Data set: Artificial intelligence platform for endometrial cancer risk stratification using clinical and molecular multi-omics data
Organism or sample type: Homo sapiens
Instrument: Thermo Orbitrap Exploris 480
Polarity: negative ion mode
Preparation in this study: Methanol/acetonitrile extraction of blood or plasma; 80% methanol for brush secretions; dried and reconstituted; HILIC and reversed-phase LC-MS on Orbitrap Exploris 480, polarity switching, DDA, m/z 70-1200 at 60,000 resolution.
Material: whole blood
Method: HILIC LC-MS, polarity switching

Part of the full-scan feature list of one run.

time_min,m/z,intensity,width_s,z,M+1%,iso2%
0.78,567.463,2.4e7,3,1,28,-
0.78,489.358,2.1e7,3,1,30,-
0.78,589.447,2.0e7,3,1,29,-
0.78,439.343,1.8e7,3,-,-,-
0.78,535.400,1.7e7,3,1,33,-
0.78,437.327,1.6e7,3,1,33,-
0.78,565.447,1.6e7,3,-,-,-
0.78,545.421,1.5e7,3,1,34,-
0.78,483.369,1.5e7,2,-,-,-
0.78,509.385,1.4e7,3,-,-,-
0.78,461.327,1.4e7,3,1,27,-
0.78,533.385,1.2e7,2,1,30,-
0.78,254.623,1.1e7,3,-,-,-
0.78,433.332,1.0e7,3,-,-,-
0.78,179.057,9.9e6,3,-,-,-
0.78,609.474,9.8e6,2,-,-,-
0.78,862.480,9.5e6,3,-,-,-
0.78,481.354,9.1e6,4,-,-,-
0.79,816.575,6.2e7,3,1,53,21
0.79,742.539,4.1e7,3,1,43,22
0.79,840.575,3.9e7,3,1,47,-
0.79,766.538,2.4e7,3,1,53,-
0.79,864.575,1.9e7,3,1,65,-
0.79,842.589,1.7e7,3,-,-,-
0.79,790.538,1.3e7,3,1,46,-
0.79,768.552,1.2e7,3,-,-,-
0.79,838.479,1.1e7,3,1,38,21
0.79,836.481,9.4e6,3,1,41,-
0.81,281.248,2.4e8,7,1,19,-
0.81,279.233,2.2e8,7,1,20,1
0.81,255.233,2.1e8,7,1,18,2
0.81,283.264,4.5e7,7,1,20,-
0.81,253.217,2.8e7,7,-,-,-
0.81,277.217,1.9e7,7,-,-,-
0.81,227.202,1.6e7,8,-,-,-
0.82,303.233,1.2e7,7,1,21,-
0.85,78.919,6.0e8,4,-,-,-
0.85,72.993,4.1e7,3,-,-,-
0.87,80.917,6.1e8,7,-,-,-
0.87,78.919,5.7e8,3,-,-,-
0.87,72.993,4.0e7,5,-,-,-
0.88,246.075,5.4e7,7,2,24,-
0.91,129.056,1.0e9,5,1,7,1
0.91,115.040,7.3e7,5,-,-,-
0.91,194.013,1.8e7,11,1,5,5
0.94,101.061,1.2e7,3,1,6,-
0.95,150.023,1.9e7,11,-,-,-
0.95,116.929,1.2e7,3,-,-,-
0.96,188.952,6.1e7,7,1,8,65
0.96,144.962,2.9e7,7,1,7,68
0.96,185.118,1.5e7,7,1,11,-
0.97,273.034,2.9e7,4,1,16,6
0.98,557.457,4.5e7,11,1,43,-
0.98,539.432,1.9e7,6,1,37,6
0.98,559.473,1.7e7,9,1,37,-
0.98,296.187,1.0e7,7,1,18,-
0.99,115.040,1.4e8,9,1,6,1
0.99,183.030,2.7e7,18,-,-,-
0.99,503.411,1.1e7,21,-,-,-
1.00,72.993,2.1e7,3,-,-,-
1.00,165.092,1.6e7,9,1,11,-
1.04,72.993,1.3e7,3,-,-,-
1.15,101.024,1.7e7,6,-,-,-
1.16,163.018,3.9e7,23,1,5,5
1.19,136.007,3.7e7,7,-,-,-
1.19,101.024,2.0e7,20,-,-,-
1.20,116.929,2.7e7,26,-,-,-
1.21,111.020,3.3e7,8,1,5,-
1.21,115.076,1.4e7,15,-,-,-
1.24,115.040,2.2e7,3,-,-,-
1.40,121.029,1.2e7,11,-,-,-
1.41,99.009,4.4e7,3,-,-,-
1.43,273.034,2.3e7,26,-,-,-
1.44,171.103,9.5e6,10,-,-,-
1.44,263.129,9.5e6,8,1,21,-
1.45,183.030,7.2e8,9,1,9,-
1.45,83.014,3.7e7,9,1,6,-
1.45,473.364,2.3e7,13,1,36,-
1.45,187.134,1.3e7,12,1,14,-
1.45,149.061,1.2e7,7,1,11,-
1.45,253.217,1.0e7,12,-,-,-
1.46,595.494,1.3e8,13,1,40,9
1.46,139.040,1.0e8,5,1,9,-
1.46,573.452,6.9e7,13,1,38,-
1.46,445.332,6.2e7,30,1,32,-
1.46,591.463,4.6e7,14,-,-,-
1.46,447.348,4.4e7,14,1,27,-
1.46,498.290,3.8e7,9,1,33,5
1.46,557.457,2.7e7,12,1,45,-
1.46,449.364,2.6e7,12,1,33,-
1.46,286.223,2.4e7,10,-,-,-
1.46,501.395,1.8e7,13,1,39,-
1.46,425.364,1.6e7,13,1,27,-
1.46,475.380,1.4e7,13,-,-,-
1.46,555.442,1.3e7,12,1,48,-
1.46,439.343,1.2e7,17,-,-,-
1.46,187.007,1.2e7,7,-,-,-
1.46,443.317,1.2e7,12,1,31,-
1.46,423.349,1.1e7,12,-,-,-
1.46,435.348,1.1e7,12,1,29,-
